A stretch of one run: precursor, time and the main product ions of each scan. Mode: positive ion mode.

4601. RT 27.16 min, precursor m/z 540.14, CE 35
233.15|38,308.09|69,309.19|73,310.15|58,336.08|152,337.03|239,338.11|271,394.10|37,395.21|36,411.14|353,
412.15|1000,413.21|812,465.27|45,466.15|134,467.23|134,523.21|105,524.21|96

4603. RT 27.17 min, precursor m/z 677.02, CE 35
272.93|268,280.83|394,345.26|499,358.03|492,473.99|236,487.08|991,501.09|975,507.26|376,515.48|552,543.07|422,
573.59|210,579.35|322,588.30|574,614.27|270,621.30|297,641.20|1000,648.96|230,659.11|816

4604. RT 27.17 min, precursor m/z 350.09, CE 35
169.94|130,187.94|1000

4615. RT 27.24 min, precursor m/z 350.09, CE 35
169.92|151,187.95|1000

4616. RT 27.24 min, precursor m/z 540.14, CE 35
178.91|32,233.06|34,234.14|33,308.06|74,309.21|70,319.06|31,336.05|185,337.15|237,394.12|39,411.13|495,
412.13|1000,465.17|44,466.24|143,523.18|117

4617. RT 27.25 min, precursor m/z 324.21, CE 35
212.12|35,268.14|1000

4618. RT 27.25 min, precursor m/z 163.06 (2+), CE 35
84.90|43,88.86|183,90.87|40,96.95|62,100.94|36,106.98|601,114.81|140,116.95|672,120.96|109,126.93|62,
134.91|451,144.91|1000

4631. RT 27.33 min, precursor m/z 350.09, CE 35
169.92|140,187.95|1000

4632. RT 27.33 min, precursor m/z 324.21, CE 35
212.11|37,268.15|1000

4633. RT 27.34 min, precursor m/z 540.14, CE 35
232.98|40,308.10|69,309.16|79,319.15|53,336.10|221,337.15|342,394.19|43,411.16|502,412.22|1000,465.25|65,
466.17|161,522.63|37,523.27|146

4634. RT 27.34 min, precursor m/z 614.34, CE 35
235.26|35,252.96|53,336.17|84,337.10|66,338.08|201,380.09|70,381.31|50,382.17|102,405.89|37,415.35|34,
434.08|40,449.22|64,467.23|226,485.16|1000,531.49|52,567.84|35,574.51|42,596.03|135

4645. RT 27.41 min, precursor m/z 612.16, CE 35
233.10|81,251.06|61,318.00|41,336.04|427,380.19|114,447.19|43,465.20|234,483.14|1000,594.14|97

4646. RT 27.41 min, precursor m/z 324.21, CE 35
212.17|40,268.17|1000

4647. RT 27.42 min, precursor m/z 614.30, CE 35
336.08|189,336.96|78,338.13|361,380.20|71,382.21|86,411.16|143,435.16|45,465.14|41,467.22|253,483.30|49,
484.29|71,485.19|1000,568.33|40,596.29|144

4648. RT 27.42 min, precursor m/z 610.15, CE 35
231.09|132,305.97|228,317.07|110,334.10|1000,463.22|61,481.12|333,592.19|98

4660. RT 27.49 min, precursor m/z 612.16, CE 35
233.09|44,251.03|48,336.01|425,380.21|137,447.13|35,465.20|264,483.13|1000,594.20|106

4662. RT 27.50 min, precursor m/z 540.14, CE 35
233.04|40,308.08|110,318.06|32,336.03|310,393.10|50,411.18|1000,465.21|139,522.22|94

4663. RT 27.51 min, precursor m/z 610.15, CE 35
231.01|169,289.04|32,306.07|168,317.16|90,334.05|1000,463.24|48,481.15|323,592.24|102

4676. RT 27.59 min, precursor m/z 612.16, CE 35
233.10|51,251.06|44,318.03|52,319.03|34,336.07|392,380.14|149,447.21|33,465.14|249,483.11|1000,594.22|97

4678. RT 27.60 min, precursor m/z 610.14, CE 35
231.03|169,306.13|182,317.08|101,334.04|1000,463.25|43,481.21|271,592.20|170

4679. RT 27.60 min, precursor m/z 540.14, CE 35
233.06|40,308.10|121,318.17|48,336.02|347,393.16|37,411.08|1000,465.14|173,522.19|89

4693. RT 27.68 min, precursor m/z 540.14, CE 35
179.01|33,233.08|43,308.16|112,336.09|327,393.08|40,411.18|1000,465.14|120,522.25|84

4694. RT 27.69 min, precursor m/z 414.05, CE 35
184.91|31,251.02|246,252.16|42,293.98|80,301.18|81,305.95|32,309.03|38,324.06|1000,377.75|37,395.43|52,
396.10|206

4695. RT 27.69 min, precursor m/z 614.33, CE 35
216.07|31,251.13|42,319.94|32,336.09|67,337.24|69,338.09|288,380.11|38,382.28|65,404.06|49,411.14|42,
449.28|31,467.14|280,483.29|61,484.44|160,485.26|1000,596.32|149

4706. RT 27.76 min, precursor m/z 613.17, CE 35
233.06|56,234.03|36,251.10|61,251.98|30,318.15|34,336.09|282,337.11|291,380.09|105,381.20|103,447.26|40,
448.03|42,465.12|155,466.18|240,483.18|474,484.14|1000,594.41|30,595.27|126

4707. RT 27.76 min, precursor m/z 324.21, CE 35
212.12|33,268.12|1000

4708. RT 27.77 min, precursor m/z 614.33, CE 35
253.13|43,320.20|38,336.20|80,337.20|54,338.13|378,380.16|101,382.31|62,449.13|40,465.12|31,466.44|64,
467.20|251,483.20|47,484.31|148,485.20|1000,578.39|33,596.28|146

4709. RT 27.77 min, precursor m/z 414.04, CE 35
251.14|307,252.09|47,294.17|80,301.08|43,305.94|51,324.00|1000,377.97|34,382.55|31,395.41|88,396.13|237

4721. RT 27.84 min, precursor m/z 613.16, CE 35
233.09|75,234.07|51,251.00|79,252.08|31,318.00|46,319.19|63,336.09|372,337.05|325,380.08|129,381.18|116,
447.30|36,448.22|50,465.11|170,466.18|195,483.22|717,484.14|1000,594.34|51,595.36|137

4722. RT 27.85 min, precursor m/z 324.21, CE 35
212.03|40,268.17|1000

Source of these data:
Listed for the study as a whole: Daucus carota, Capsicum annuum, Malus pumila, Brassica oleracea var. italica
Instrument: LTQ-FT (Thermo Fisher Scientific)
Sample: tissue: fruit; isolate: KDRI2022_SE62_KP001; organism: Malus pumila
Title: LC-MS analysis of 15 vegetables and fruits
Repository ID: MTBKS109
